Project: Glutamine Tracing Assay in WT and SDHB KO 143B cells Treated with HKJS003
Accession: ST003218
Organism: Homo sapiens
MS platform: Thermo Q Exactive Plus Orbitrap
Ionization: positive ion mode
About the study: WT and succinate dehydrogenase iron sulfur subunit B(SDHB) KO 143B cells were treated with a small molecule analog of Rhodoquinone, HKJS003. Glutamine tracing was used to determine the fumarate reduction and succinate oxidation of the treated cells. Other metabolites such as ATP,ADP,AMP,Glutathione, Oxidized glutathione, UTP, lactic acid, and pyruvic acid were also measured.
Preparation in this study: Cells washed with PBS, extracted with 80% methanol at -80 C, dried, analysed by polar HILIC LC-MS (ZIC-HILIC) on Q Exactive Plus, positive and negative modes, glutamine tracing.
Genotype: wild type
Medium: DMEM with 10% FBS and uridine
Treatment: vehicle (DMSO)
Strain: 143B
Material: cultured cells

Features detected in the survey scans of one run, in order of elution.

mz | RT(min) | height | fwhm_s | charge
393.051 | 7.66 | 2.8e5 | 13 | -
442.060 | 7.66 | 2.6e5 | 13 | -
503.051 | 7.66 | 2.6e5 | 13 | -
287.044 | 7.66 | 2.3e5 | 13 | -
283.050 | 7.66 | 2.3e5 | 13 | -
495.063 | 7.66 | 2.0e5 | 13 | -
395.048 | 7.66 | 1.7e5 | 12 | -
707.076 | 7.66 | 1.5e5 | 12 | -
389.057 | 7.66 | 1.4e5 | 12 | -
721.055 | 7.66 | 1.1e5 | 12 | -
658.067 | 7.66 | 9.6e4 | 9 | -
660.065 | 7.66 | 8.8e4 | 10 | -
505.048 | 7.66 | 8.5e4 | 12 | -
289.041 | 7.66 | 7.8e4 | 12 | -
609.057 | 7.66 | 7.5e4 | 12 | -
662.061 | 7.66 | 7.3e4 | 12 | -
603.067 | 7.66 | 7.2e4 | 12 | -
452.045 | 7.66 | 6.9e4 | 12 | -
94.046 | 7.66 | 6.7e4 | 58 | -
79.007 | 7.66 | 5.8e4 | 10 | -
339.048 | 7.66 | 5.6e4 | 9 | -
551.062 | 7.66 | 4.8e4 | 16 | -
241.130 | 7.66 | 4.3e4 | 10 | -
163.072 | 7.66 | 3.7e4 | 10 | -
129.055 | 7.66 | 3.6e4 | 6 | -
274.092 | 7.68 | 2.9e5 | 13 | -
194.010 | 7.68 | 7.2e4 | 22 | -
271.146 | 7.68 | 7.2e4 | 22 | -
162.076 | 7.68 | 6.9e4 | 20 | -
196.007 | 7.68 | 6.5e4 | 23 | -
136.079 | 7.68 | 6.4e4 | 13 | -
108.058 | 7.68 | 4.1e4 | 12 | -
135.067 | 7.68 | 3.8e4 | 12 | -
198.011 | 7.71 | 1.6e5 | 27 | -
252.108 | 7.71 | 1.5e5 | 9 | -
178.071 | 7.71 | 8.1e4 | 9 | -
209.104 | 7.71 | 4.5e4 | 7 | -
143.118 | 7.71 | 4.2e4 | 12 | -
239.139 | 7.73 | 2.4e5 | 40 | -
310.113 | 7.73 | 1.8e5 | 14 | -
191.103 | 7.73 | 1.7e5 | 10 | -
182.033 | 7.73 | 1.2e5 | 35 | -
292.103 | 7.73 | 1.1e5 | 12 | -
271.133 | 7.73 | 7.8e4 | 14 | -
211.109 | 7.73 | 7.3e4 | 19 | -
135.081 | 7.73 | 3.8e4 | 16 | -
307.026 | 7.75 | 1.1e5 | 10 | -
349.118 | 7.75 | 9.7e4 | 17 | -
284.197 | 7.75 | 9.2e4 | 11 | -
221.988 | 7.75 | 8.5e4 | 7 | -
205.118 | 7.75 | 7.3e4 | 12 | -
288.153 | 7.75 | 6.2e4 | 14 | -
184.030 | 7.75 | 5.0e4 | 32 | -
282.146 | 7.75 | 4.8e4 | 14 | -
160.097 | 7.75 | 3.8e4 | 19 | -
283.075 | 7.78 | 2.1e5 | 11 | -
311.139 | 7.78 | 1.7e5 | 7 | -
304.100 | 7.78 | 1.2e5 | 10 | -
187.108 | 7.78 | 9.0e4 | 13 | -
180.003 | 7.78 | 8.8e4 | 13 | -
252.989 | 7.78 | 8.7e4 | 9 | -
416.374 | 7.78 | 8.0e4 | 16 | -
196.073 | 7.78 | 7.9e4 | 19 | -
174.088 | 7.78 | 7.3e4 | 12 | -
123.081 | 7.78 | 7.1e4 | 63 | -
428.276 | 7.78 | 6.4e4 | 10 | -
159.100 | 7.78 | 5.4e4 | 55 | -
440.092 | 7.78 | 4.9e4 | 6 | -
239.049 | 7.78 | 4.8e4 | 11 | -
254.985 | 7.78 | 4.7e4 | 6 | -
148.043 | 7.80 | 2.7e5 | 10 | -
177.069 | 7.80 | 2.2e5 | 11 | -
332.095 | 7.80 | 1.9e5 | 10 | -
106.087 | 7.80 | 1.8e5 | 14 | -
402.133 | 7.80 | 1.8e5 | 11 | 1
274.187 | 7.80 | 1.7e5 | 11 | -
424.116 | 7.80 | 1.7e5 | 10 | -
305.070 | 7.80 | 1.4e5 | 11 | -
120.061 | 7.80 | 1.4e5 | 9 | -
338.182 | 7.80 | 1.2e5 | 11 | -
385.004 | 7.80 | 1.1e5 | 11 | -
299.053 | 7.80 | 8.4e4 | 13 | -
193.095 | 7.80 | 7.8e4 | 11 | -
155.107 | 7.80 | 6.4e4 | 13 | -
190.050 | 7.80 | 6.1e4 | 24 | -
216.981 | 7.80 | 5.6e4 | 10 | -
391.284 | 7.80 | 4.9e4 | 60 | -
318.023 | 7.80 | 4.8e4 | 7 | -
252.144 | 7.83 | 2.9e5 | 13 | -
246.181 | 7.83 | 2.8e5 | 10 | -
198.043 | 7.83 | 2.3e5 | 10 | -
244.079 | 7.83 | 1.6e5 | 10 | -
216.065 | 7.83 | 8.2e4 | 7 | -
252.049 | 7.83 | 7.0e4 | 11 | -
272.999 | 7.83 | 6.0e4 | 9 | -
196.039 | 7.83 | 5.6e4 | 7 | -
176.092 | 7.85 | 3.3e5 | 14 | -
142.048 | 7.85 | 3.2e5 | 11 | -
146.081 | 7.85 | 3.0e5 | 16 | -
161.092 | 7.85 | 2.1e5 | 13 | -
